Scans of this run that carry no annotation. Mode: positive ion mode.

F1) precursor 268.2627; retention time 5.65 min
[170.020 (8); 177.866 (7); 179.004 (13); 194.135 (3); 200.932 (4); 211.163 (6); 213.108 (11); 223.050 (8); 238.105 (10); 238.254 (11); 239.249 (13); 249.149 (7); 250.249 (18); 251.296 (10); 263.064 (10); 268.265 (100)]

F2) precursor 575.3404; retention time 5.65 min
[103.049 (46); 119.091 (43); 125.097 (44); 145.073 (48); 227.126 (74); 259.162 (49); 268.264 (43); 312.943 (46); 369.227 (100); 387.240 (59); 405.240 (43); 415.216 (70); 459.276 (43); 517.771 (52); 539.317 (83); 557.322 (60); 558.326 (51); 573.352 (60)]

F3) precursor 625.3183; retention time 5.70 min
[159.901 (6); 161.008 (8); 231.881 (6); 238.105 (6); 253.151 (7); 277.781 (10); 318.293 (6); 355.658 (6); 373.230 (7); 399.215 (6); 447.284 (8); 450.822 (6); 460.270 (7); 491.316 (6); 536.727 (6); 607.307 (7); 622.404 (6); 625.317 (100)]

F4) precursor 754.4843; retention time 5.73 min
[123.976 (4); 200.129 (3); 241.267 (4); 275.830 (4); 289.174 (3); 338.221 (4); 365.116 (4); 366.204 (4); 436.286 (4); 437.193 (100); 437.284 (4); 437.979 (4); 438.193 (16); 439.200 (16); 463.285 (4); 478.270 (4); 621.119 (5); 681.856 (4)]

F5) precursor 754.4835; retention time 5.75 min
[201.051 (15); 207.101 (16); 254.976 (14); 321.157 (16); 325.039 (18); 327.376 (16); 337.227 (15); 383.759 (13); 393.217 (13); 437.191 (100); 438.197 (25); 513.266 (13); 517.346 (14); 541.524 (13); 664.269 (13); 743.422 (13); 750.450 (13); 751.934 (14)]

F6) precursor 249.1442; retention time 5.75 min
[111.079 (63); 127.073 (33); 128.992 (36); 135.024 (32); 135.052 (100); 160.044 (58); 183.031 (53); 208.119 (41); 210.992 (63); 212.144 (54); 216.099 (20); 227.186 (17); 238.115 (57); 246.151 (38); 247.089 (59)]

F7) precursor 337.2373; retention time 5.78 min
[136.115 (11); 139.043 (12); 163.080 (11); 193.123 (11); 196.955 (9); 214.989 (10); 222.997 (8); 247.180 (9); 295.087 (9); 295.131 (12); 306.909 (10); 313.172 (10); 317.204 (9); 319.661 (10); 334.109 (10); 335.123 (12); 335.151 (10); 335.217 (100)]

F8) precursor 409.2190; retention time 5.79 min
[163.080 (32); 169.116 (46); 182.128 (33); 202.949 (26); 211.160 (31); 273.179 (27); 293.154 (36); 324.168 (37); 340.259 (29); 349.273 (35); 350.308 (24); 351.225 (26); 359.245 (28); 373.258 (40); 389.304 (32); 407.216 (46); 407.243 (37); 409.215 (100)]

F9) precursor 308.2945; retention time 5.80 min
[109.100 (26); 149.092 (19); 211.134 (20); 245.194 (21); 251.157 (21); 252.272 (23); 260.250 (20); 262.186 (23); 267.101 (21); 286.156 (24); 288.021 (24); 288.308 (22); 289.198 (20); 289.269 (20); 291.191 (32); 297.128 (19); 306.282 (21); 308.295 (100)]

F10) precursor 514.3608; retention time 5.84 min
[95.056 (19); 110.069 (17); 135.079 (17); 148.099 (19); 155.085 (25); 162.999 (17); 165.089 (16); 171.060 (18); 291.184 (18); 294.184 (18); 303.200 (24); 303.935 (20); 317.157 (21); 333.850 (17); 442.301 (17); 475.011 (19); 512.274 (19); 514.360 (100)]

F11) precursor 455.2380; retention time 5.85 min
[204.105 (46); 212.046 (48); 222.029 (43); 225.106 (38); 230.997 (40); 232.133 (46); 237.105 (39); 254.820 (42); 262.151 (64); 265.140 (47); 295.240 (43); 311.223 (43); 313.165 (43); 385.218 (42); 452.311 (45); 453.260 (39); 453.350 (50); 455.241 (100)]

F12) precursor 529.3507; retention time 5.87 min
[123.084 (52); 158.913 (52); 191.044 (58); 213.122 (49); 227.125 (88); 233.117 (63); 313.017 (85); 319.192 (50); 327.664 (50); 329.244 (49); 355.272 (62); 371.219 (62); 451.470 (52); 484.887 (60); 493.246 (49); 510.614 (56); 521.287 (60); 527.337 (100)]

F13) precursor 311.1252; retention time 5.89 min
[114.070 (12); 120.088 (16); 132.096 (17); 142.938 (16); 143.078 (13); 171.120 (14); 183.142 (13); 193.116 (18); 222.851 (15); 275.150 (15); 276.214 (15); 288.305 (12); 291.206 (17); 293.246 (16); 294.216 (15); 294.277 (18); 309.120 (13); 311.126 (100)]

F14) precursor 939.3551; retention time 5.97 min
[142.938 (28); 221.120 (14); 311.123 (40); 312.126 (22); 313.116 (18); 337.105 (100); 338.107 (32); 339.104 (14); 339.148 (14); 340.726 (14); 452.040 (15); 609.885 (14); 625.241 (82); 626.233 (47); 627.258 (20); 627.414 (17); 841.799 (17); 891.493 (15)]

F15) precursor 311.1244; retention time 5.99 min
[93.006 (9); 105.065 (15); 123.117 (14); 133.104 (12); 141.066 (13); 142.075 (11); 142.936 (25); 148.870 (11); 161.822 (10); 215.088 (12); 223.062 (10); 271.255 (13); 271.278 (17); 277.204 (11); 291.884 (13); 293.209 (11); 309.200 (26); 311.124 (100)]

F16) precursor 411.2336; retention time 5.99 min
[121.002 (32); 121.100 (27); 138.020 (38); 154.021 (27); 245.783 (25); 260.982 (35); 285.816 (28); 309.264 (27); 345.252 (29); 351.105 (34); 364.146 (24); 373.911 (32); 380.859 (30); 386.156 (23); 387.331 (27); 393.209 (28); 394.101 (22); 411.232 (100)]

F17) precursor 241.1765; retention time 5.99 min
[104.939 (27); 138.998 (32); 160.897 (27); 176.113 (28); 187.109 (32); 210.998 (34); 223.123 (29); 239.101 (26); 239.151 (24); 239.191 (26); 241.180 (100)]

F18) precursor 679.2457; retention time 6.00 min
[279.063 (33); 332.255 (30); 337.097 (100); 338.785 (33); 363.209 (32); 365.123 (52); 365.129 (35); 365.242 (40); 365.317 (35); 366.138 (57); 369.177 (39); 428.101 (42); 457.315 (31); 499.284 (34); 542.303 (35); 584.329 (30); 642.344 (31); 663.469 (43)]

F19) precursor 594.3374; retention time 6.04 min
[123.865 (6); 131.007 (6); 226.099 (6); 253.063 (6); 271.143 (5); 283.861 (6); 311.126 (7); 324.300 (6); 326.296 (6); 337.105 (100); 338.107 (16); 339.115 (6); 339.243 (5); 339.256 (5); 352.311 (5); 413.255 (6); 425.071 (5); 592.360 (8)]

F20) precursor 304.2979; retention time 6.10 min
[112.992 (6); 121.105 (6); 130.081 (7); 160.075 (5); 166.982 (5); 186.097 (6); 188.104 (7); 212.235 (9); 231.091 (5); 237.884 (6); 238.084 (6); 252.787 (6); 266.286 (10); 282.207 (5); 284.293 (13); 285.137 (6); 285.293 (7); 304.298 (100)]

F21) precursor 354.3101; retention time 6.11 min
[99.066 (24); 114.078 (28); 198.985 (26); 235.215 (27); 248.198 (23); 264.272 (26); 281.250 (33); 293.219 (22); 307.136 (20); 312.116 (27); 314.286 (21); 315.296 (21); 329.750 (28); 331.306 (25); 338.697 (26); 352.210 (23); 352.217 (22); 354.314 (100)]

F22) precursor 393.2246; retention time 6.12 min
[97.100 (40); 142.933 (41); 149.022 (100); 150.021 (37); 165.094 (43); 203.122 (37); 211.171 (38); 251.110 (43); 251.223 (33); 279.155 (43); 294.102 (43); 324.329 (35); 335.186 (41); 339.250 (41); 351.206 (43); 355.182 (37); 377.256 (34); 393.226 (74)]

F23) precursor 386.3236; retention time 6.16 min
[147.038 (14); 189.107 (10); 191.033 (11); 203.994 (12); 223.149 (11); 265.024 (14); 269.243 (10); 294.270 (10); 295.121 (10); 322.315 (14); 340.197 (10); 366.212 (11); 366.353 (12); 368.111 (12); 368.321 (12); 371.226 (14); 384.318 (12); 386.328 (100)]

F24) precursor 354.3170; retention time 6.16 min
[101.041 (32); 114.099 (48); 123.095 (33); 127.037 (35); 171.013 (39); 199.078 (34); 243.094 (41); 295.282 (44); 297.286 (31); 301.252 (34); 313.140 (35); 313.300 (34); 314.292 (38); 319.224 (37); 327.174 (44); 331.297 (100); 336.255 (34); 354.319 (62)]

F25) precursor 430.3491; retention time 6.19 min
[124.990 (41); 131.082 (47); 193.193 (46); 232.015 (52); 233.150 (49); 264.182 (56); 280.241 (42); 293.205 (44); 321.143 (56); 321.175 (49); 323.111 (100); 334.272 (50); 343.136 (64); 362.443 (41); 375.294 (44); 409.166 (46); 428.208 (45); 428.237 (90)]

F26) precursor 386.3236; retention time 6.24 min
[107.086 (7); 123.869 (6); 139.957 (8); 149.060 (6); 199.240 (6); 225.220 (6); 277.045 (6); 287.788 (6); 293.171 (6); 303.155 (6); 305.363 (6); 327.245 (15); 333.672 (6); 343.129 (7); 348.247 (6); 353.268 (6); 384.321 (7); 386.327 (100)]

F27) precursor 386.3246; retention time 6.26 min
[114.055 (15); 219.120 (16); 227.123 (14); 228.189 (12); 233.040 (12); 247.195 (15); 252.158 (12); 255.221 (11); 281.201 (11); 302.756 (12); 306.160 (12); 307.265 (15); 312.260 (12); 319.170 (11); 353.167 (12); 366.162 (13); 371.337 (13); 386.325 (100)]

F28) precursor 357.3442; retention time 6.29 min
[112.112 (23); 133.088 (26); 153.131 (26); 216.878 (23); 223.071 (24); 231.212 (27); 232.069 (30); 243.134 (41); 250.990 (25); 296.293 (66); 297.196 (33); 297.300 (65); 314.193 (25); 317.022 (25); 329.182 (24); 343.755 (25); 355.251 (31); 357.344 (100)]

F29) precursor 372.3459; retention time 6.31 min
[103.948 (23); 197.097 (20); 212.126 (25); 233.235 (19); 261.094 (20); 261.127 (20); 264.877 (33); 282.290 (28); 295.264 (25); 309.169 (24); 320.305 (22); 325.175 (22); 331.305 (23); 334.301 (23); 336.322 (100); 354.351 (25); 355.369 (22); 372.351 (25)]

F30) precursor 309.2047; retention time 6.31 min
[92.948 (37); 95.063 (31); 118.989 (33); 133.030 (39); 142.937 (30); 163.073 (38); 165.020 (36); 176.115 (30); 196.078 (40); 211.064 (36); 219.129 (28); 234.154 (32); 245.191 (33); 263.186 (32); 268.064 (31); 274.176 (29); 285.066 (35); 291.194 (100)]

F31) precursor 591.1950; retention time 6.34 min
[127.037 (11); 175.026 (11); 187.109 (15); 198.819 (11); 201.130 (16); 227.201 (11); 233.068 (11); 233.141 (11); 287.974 (14); 299.837 (12); 307.095 (100); 308.097 (11); 327.142 (11); 349.191 (12); 448.944 (13); 486.260 (12); 557.208 (11); 571.337 (10)]

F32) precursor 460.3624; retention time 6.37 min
[153.089 (19); 161.063 (23); 195.875 (20); 200.862 (22); 227.129 (19); 236.148 (23); 241.138 (22); 271.182 (20); 287.190 (24); 367.149 (43); 389.130 (17); 391.726 (23); 403.253 (22); 435.135 (18); 443.197 (19); 444.270 (22); 458.262 (26); 460.362 (100)]

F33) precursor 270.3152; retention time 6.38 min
[95.085 (11); 107.084 (22); 141.132 (14); 151.191 (23); 169.084 (18); 207.199 (15); 221.892 (3); 222.195 (16); 224.151 (23); 225.225 (19); 235.224 (12); 250.224 (7); 251.122 (9); 253.167 (19); 253.223 (31); 268.309 (19); 270.315 (100)]

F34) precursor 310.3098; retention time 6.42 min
[192.069 (29); 194.127 (23); 219.200 (30); 252.158 (31); 268.199 (24); 269.200 (23); 280.304 (22); 281.058 (29); 290.207 (23); 292.204 (24); 293.137 (24); 293.280 (44); 295.090 (23); 295.226 (29); 307.097 (27); 308.106 (34); 308.232 (29); 310.311 (100)]

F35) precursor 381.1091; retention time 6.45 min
[97.100 (78); 111.033 (82); 141.005 (51); 294.123 (63); 295.185 (55); 305.144 (55); 322.308 (100); 326.163 (57); 327.142 (88); 327.189 (73); 341.075 (61); 363.129 (67); 378.238 (75); 379.240 (45); 379.282 (90)]

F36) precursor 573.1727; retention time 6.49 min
[167.105 (3); 245.147 (4); 275.163 (3); 307.212 (3); 326.174 (4); 353.107 (3); 365.138 (4); 375.005 (3); 381.096 (3); 427.331 (3); 499.827 (3); 514.348 (3); 555.391 (3); 557.332 (3); 563.800 (3); 565.848 (3); 571.353 (6); 573.172 (100)]

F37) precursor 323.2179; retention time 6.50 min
[133.102 (33); 149.130 (27); 167.064 (31); 167.904 (42); 172.103 (22); 195.137 (29); 222.094 (7); 239.203 (23); 253.756 (35); 261.973 (16); 263.121 (29); 276.220 (24); 278.003 (39); 279.069 (9); 285.278 (22); 321.230 (20); 321.293 (10); 323.218 (100)]

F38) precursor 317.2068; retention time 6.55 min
[105.033 (23); 113.094 (20); 119.083 (27); 139.113 (21); 190.165 (22); 207.110 (27); 279.226 (14); 283.231 (15); 284.009 (3); 298.299 (21); 299.121 (16); 299.183 (25); 317.209 (100)]

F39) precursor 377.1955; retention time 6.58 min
[163.192 (9); 166.068 (14); 191.080 (9); 197.013 (11); 246.151 (11); 265.251 (15); 275.794 (11); 297.128 (11); 297.238 (100); 297.282 (16); 298.247 (24); 299.253 (14); 339.173 (13); 340.300 (10); 356.195 (13); 356.707 (10); 375.202 (12); 375.280 (12)]

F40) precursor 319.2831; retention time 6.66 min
[100.041 (23); 105.030 (22); 107.068 (60); 133.086 (49); 151.098 (100); 163.080 (23); 199.822 (25); 209.065 (32); 227.204 (28); 257.240 (22); 275.199 (29); 287.690 (23); 303.227 (23); 311.054 (22); 313.097 (25); 317.171 (23); 317.211 (52); 319.286 (23)]

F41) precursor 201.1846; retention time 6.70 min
[103.079 (46); 163.144 (27); 164.172 (41); 170.033 (38); 201.181 (100)]

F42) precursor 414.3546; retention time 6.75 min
[103.041 (14); 119.083 (15); 154.933 (14); 191.066 (16); 208.214 (13); 261.162 (15); 264.071 (13); 271.209 (13); 283.268 (16); 317.788 (14); 319.017 (15); 329.197 (16); 351.146 (21); 369.170 (26); 374.161 (15); 379.450 (13); 412.312 (17); 414.356 (100)]

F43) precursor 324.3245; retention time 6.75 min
[76.036 (25); 105.071 (19); 212.141 (32); 219.082 (24); 246.238 (16); 253.100 (21); 255.176 (31); 261.217 (30); 272.239 (19); 275.146 (16); 285.288 (16); 298.164 (24); 300.216 (16); 301.884 (19); 307.275 (29); 309.354 (23); 322.239 (26); 324.325 (100)]

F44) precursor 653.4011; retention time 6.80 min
[98.988 (55); 185.056 (43); 209.094 (44); 303.130 (46); 335.225 (43); 337.244 (62); 339.150 (100); 339.198 (53); 340.161 (52); 367.267 (56); 473.710 (43); 475.349 (54); 585.194 (44); 649.459 (69); 650.382 (50); 650.456 (46); 651.366 (53); 651.873 (52)]

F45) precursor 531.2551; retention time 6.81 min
[142.063 (7); 142.945 (6); 195.060 (5); 199.097 (5); 201.147 (5); 208.065 (4); 209.125 (6); 275.202 (5); 339.151 (5); 366.131 (5); 369.188 (6); 407.320 (5); 501.367 (6); 523.265 (6); 528.306 (7); 529.324 (6); 529.329 (8); 531.256 (100)]

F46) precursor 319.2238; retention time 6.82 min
[116.897 (26); 135.123 (27); 136.043 (31); 167.087 (28); 184.967 (28); 214.198 (22); 218.205 (23); 229.161 (19); 241.149 (20); 268.909 (30); 298.168 (21); 299.175 (28); 300.827 (20); 301.211 (24); 304.240 (20); 317.204 (56); 317.282 (24); 319.222 (100)]

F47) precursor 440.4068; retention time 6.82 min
[115.073 (13); 145.101 (15); 187.114 (14); 259.204 (12); 267.205 (13); 283.253 (10); 293.174 (15); 322.189 (16); 347.177 (12); 363.309 (18); 421.302 (13); 423.312 (20); 424.312 (16); 427.298 (14); 429.226 (13); 438.172 (13); 438.391 (11); 440.410 (100)]

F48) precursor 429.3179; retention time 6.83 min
[93.093 (15); 250.180 (12); 267.199 (11); 271.202 (12); 283.271 (22); 286.163 (12); 303.966 (18); 319.236 (13); 324.325 (33); 362.238 (11); 386.477 (17); 404.153 (13); 409.283 (12); 409.315 (14); 426.356 (23); 427.262 (16); 427.369 (28); 429.316 (100)]

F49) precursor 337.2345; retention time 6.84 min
[123.126 (28); 126.849 (24); 143.104 (30); 175.053 (32); 191.141 (23); 207.097 (21); 237.032 (28); 245.187 (33); 257.253 (31); 289.181 (23); 291.164 (25); 291.198 (28); 292.197 (26); 314.141 (19); 320.224 (28); 333.021 (23); 335.226 (18); 337.235 (100)]

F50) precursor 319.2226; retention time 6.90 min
[109.098 (17); 120.910 (15); 161.051 (19); 207.204 (21); 226.901 (6); 246.129 (26); 259.755 (11); 261.027 (15); 280.981 (19); 282.033 (16); 282.287 (15); 297.097 (20); 316.932 (21); 317.175 (20); 317.214 (23); 319.221 (100)]

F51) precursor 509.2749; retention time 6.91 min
[107.086 (11); 169.196 (11); 183.101 (15); 221.161 (13); 231.115 (13); 232.127 (14); 243.945 (11); 248.119 (11); 279.225 (11); 357.195 (11); 364.200 (13); 411.351 (11); 429.321 (21); 430.318 (15); 460.163 (11); 475.310 (11); 505.306 (11); 507.327 (100)]

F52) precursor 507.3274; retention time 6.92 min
[88.998 (7); 123.838 (9); 147.122 (11); 165.156 (7); 171.063 (8); 205.092 (8); 209.039 (8); 210.114 (9); 234.026 (8); 265.159 (8); 342.686 (10); 353.181 (10); 421.215 (10); 422.241 (9); 487.344 (8); 488.127 (10); 505.808 (9); 507.327 (100)]

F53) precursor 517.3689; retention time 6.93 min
[133.090 (56); 173.977 (45); 210.148 (52); 223.089 (47); 250.183 (52); 265.160 (56); 290.170 (61); 307.219 (46); 326.167 (53); 381.275 (48); 479.289 (55); 509.330 (56); 514.253 (52); 514.330 (54); 515.275 (48); 515.328 (88); 515.393 (67); 517.370 (100)]

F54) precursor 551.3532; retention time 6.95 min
[202.020 (11); 249.139 (10); 255.961 (13); 271.251 (12); 285.301 (11); 297.145 (14); 309.211 (11); 324.325 (14); 359.316 (13); 473.340 (22); 474.351 (18); 505.257 (14); 519.321 (12); 519.820 (14); 533.486 (11); 549.333 (10); 549.379 (16); 551.353 (100)]

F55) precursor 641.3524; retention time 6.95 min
[124.073 (10); 127.039 (8); 127.111 (8); 133.091 (10); 155.095 (11); 178.115 (8); 205.098 (8); 210.111 (9); 233.144 (9); 341.212 (10); 364.203 (9); 491.284 (9); 513.504 (8); 561.397 (100); 562.400 (54); 563.351 (9); 627.334 (10); 639.401 (25)]

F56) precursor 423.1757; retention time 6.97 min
[115.950 (7); 116.876 (5); 166.085 (7); 195.143 (6); 278.066 (9); 289.902 (6); 291.198 (6); 304.150 (6); 318.214 (6); 323.247 (6); 327.257 (6); 371.287 (6); 403.769 (6); 420.278 (10); 420.306 (7); 421.280 (9); 421.289 (8); 423.178 (100)]

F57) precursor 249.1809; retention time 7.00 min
[107.144 (22); 117.063 (24); 132.957 (9); 135.049 (25); 150.954 (12); 229.195 (11); 247.101 (29); 249.181 (100)]

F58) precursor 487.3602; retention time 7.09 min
[160.200 (5); 163.085 (5); 166.101 (6); 189.090 (5); 206.057 (5); 293.232 (6); 317.207 (7); 334.148 (7); 341.751 (5); 350.180 (5); 351.232 (5); 351.258 (7); 432.324 (6); 443.872 (6); 451.338 (7); 464.408 (6); 467.340 (6); 487.361 (100)]

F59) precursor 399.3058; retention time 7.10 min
[77.107 (8); 160.995 (7); 194.943 (9); 215.207 (7); 222.741 (7); 227.093 (7); 229.249 (6); 233.825 (7); 255.099 (6); 271.163 (7); 283.301 (6); 300.209 (8); 319.721 (7); 330.368 (6); 339.349 (7); 346.718 (8); 361.106 (6); 399.308 (100)]

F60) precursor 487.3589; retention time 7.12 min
[167.141 (6); 173.075 (6); 217.964 (6); 261.114 (6); 271.162 (14); 272.160 (5); 272.291 (5); 333.352 (5); 371.272 (6); 384.258 (6); 391.391 (6); 392.364 (6); 419.240 (8); 429.304 (7); 440.423 (7); 453.798 (6); 469.367 (6); 487.360 (100)]

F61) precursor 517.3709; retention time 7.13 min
[177.113 (8); 199.128 (10); 263.118 (7); 287.116 (8); 323.229 (9); 342.738 (10); 350.225 (9); 350.255 (9); 404.253 (8); 431.295 (7); 498.302 (8); 503.357 (8); 511.288 (8); 514.773 (9); 515.295 (9); 515.374 (11); 515.427 (7); 517.369 (100)]

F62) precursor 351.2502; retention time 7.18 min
[100.059 (9); 107.088 (10); 113.077 (10); 122.106 (11); 135.070 (12); 152.101 (10); 184.826 (10); 220.227 (10); 225.187 (10); 295.288 (22); 309.188 (10); 310.238 (13); 330.165 (10); 331.302 (38); 334.305 (13); 339.745 (11); 349.180 (11); 351.250 (100)]

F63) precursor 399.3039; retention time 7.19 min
[95.087 (4); 97.963 (4); 135.181 (4); 160.995 (4); 196.009 (4); 199.246 (4); 221.022 (5); 221.211 (4); 257.991 (4); 263.270 (4); 270.020 (4); 291.174 (5); 310.213 (5); 311.295 (4); 339.283 (5); 356.691 (4); 397.435 (4); 399.307 (100)]

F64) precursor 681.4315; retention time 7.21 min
[117.020 (17); 217.852 (15); 260.134 (14); 261.165 (16); 297.271 (16); 338.209 (15); 351.251 (25); 352.250 (17); 357.187 (17); 383.178 (42); 383.240 (15); 437.387 (16); 442.334 (15); 450.302 (18); 493.316 (21); 656.035 (17); 678.486 (14); 681.438 (100)]

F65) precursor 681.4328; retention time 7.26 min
[81.992 (13); 184.069 (13); 195.062 (12); 254.746 (14); 282.133 (12); 293.191 (13); 337.097 (13); 345.244 (12); 351.249 (26); 351.380 (13); 352.262 (12); 358.233 (17); 361.231 (14); 493.355 (15); 675.440 (12); 677.496 (15); 679.431 (31); 681.433 (100)]

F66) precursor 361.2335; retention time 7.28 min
[143.831 (9); 163.080 (13); 213.192 (9); 243.122 (9); 249.140 (11); 261.168 (11); 267.270 (10); 269.298 (11); 272.088 (12); 281.242 (9); 282.237 (13); 299.203 (9); 299.261 (9); 334.235 (10); 358.392 (12); 359.289 (9); 359.372 (9); 361.233 (100)]

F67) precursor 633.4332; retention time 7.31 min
[95.087 (17); 173.190 (21); 233.086 (15); 256.028 (19); 355.271 (16); 370.244 (15); 428.891 (17); 439.271 (16); 443.716 (26); 543.976 (22); 547.058 (21); 563.818 (17); 599.659 (18); 607.689 (24); 630.235 (24); 631.223 (21); 631.432 (38); 633.430 (100)]

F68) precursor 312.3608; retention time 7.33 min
[108.054 (15); 111.115 (19); 198.970 (11); 239.224 (14); 250.240 (23); 253.075 (15); 257.211 (16); 264.265 (8); 267.153 (14); 267.267 (12); 275.929 (10); 277.243 (15); 279.162 (13); 308.168 (10); 310.142 (10); 310.223 (13); 312.362 (100)]

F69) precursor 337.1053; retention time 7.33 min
[83.873 (15); 137.136 (16); 142.951 (20); 185.010 (19); 205.072 (15); 206.197 (14); 207.984 (18); 255.287 (14); 260.259 (22); 291.901 (21); 295.133 (15); 295.224 (25); 296.129 (14); 312.150 (15); 335.163 (17); 335.200 (17); 335.250 (46); 337.102 (100)]

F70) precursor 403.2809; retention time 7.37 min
[129.019 (8); 136.087 (7); 189.148 (7); 197.136 (7); 199.122 (6); 317.213 (7); 318.211 (7); 346.095 (8); 355.054 (6); 371.311 (8); 380.296 (8); 388.444 (6); 401.201 (7); 401.262 (9); 401.287 (7); 401.304 (7); 401.316 (8); 403.281 (100)]

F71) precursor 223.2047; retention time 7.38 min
[111.016 (42); 121.098 (30); 199.063 (25); 202.125 (24); 205.194 (33); 223.209 (100)]

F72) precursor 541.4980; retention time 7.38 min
[169.141 (25); 219.182 (21); 228.087 (19); 232.181 (20); 255.220 (19); 273.179 (21); 303.197 (21); 337.101 (19); 339.947 (20); 380.246 (22); 403.829 (20); 433.239 (24); 523.499 (35); 524.502 (19); 525.518 (19); 538.328 (37); 539.351 (24); 541.499 (100)]

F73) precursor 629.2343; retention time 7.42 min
[117.071 (5); 171.049 (5); 217.159 (5); 227.183 (5); 248.734 (5); 252.132 (6); 255.236 (4); 261.106 (9); 264.269 (5); 301.151 (4); 349.265 (4); 361.227 (5); 372.146 (4); 451.333 (5); 616.212 (4); 627.387 (6); 627.723 (5); 629.236 (100)]

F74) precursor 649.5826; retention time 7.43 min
[84.090 (14); 120.995 (14); 163.989 (17); 273.172 (20); 310.219 (14); 312.154 (15); 320.202 (18); 331.182 (14); 336.287 (100); 337.107 (17); 337.293 (49); 338.295 (17); 339.165 (16); 354.372 (15); 403.289 (16); 423.312 (14); 443.339 (15); 647.414 (27)]

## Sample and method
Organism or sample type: Homo sapiens
MS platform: maXis
Run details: extract: ethanol-water (1:1); material: skin swab; method: electrospray ionization (positive), C18 reverse phase, maXis Impact; clinical group: healthy
Dataset: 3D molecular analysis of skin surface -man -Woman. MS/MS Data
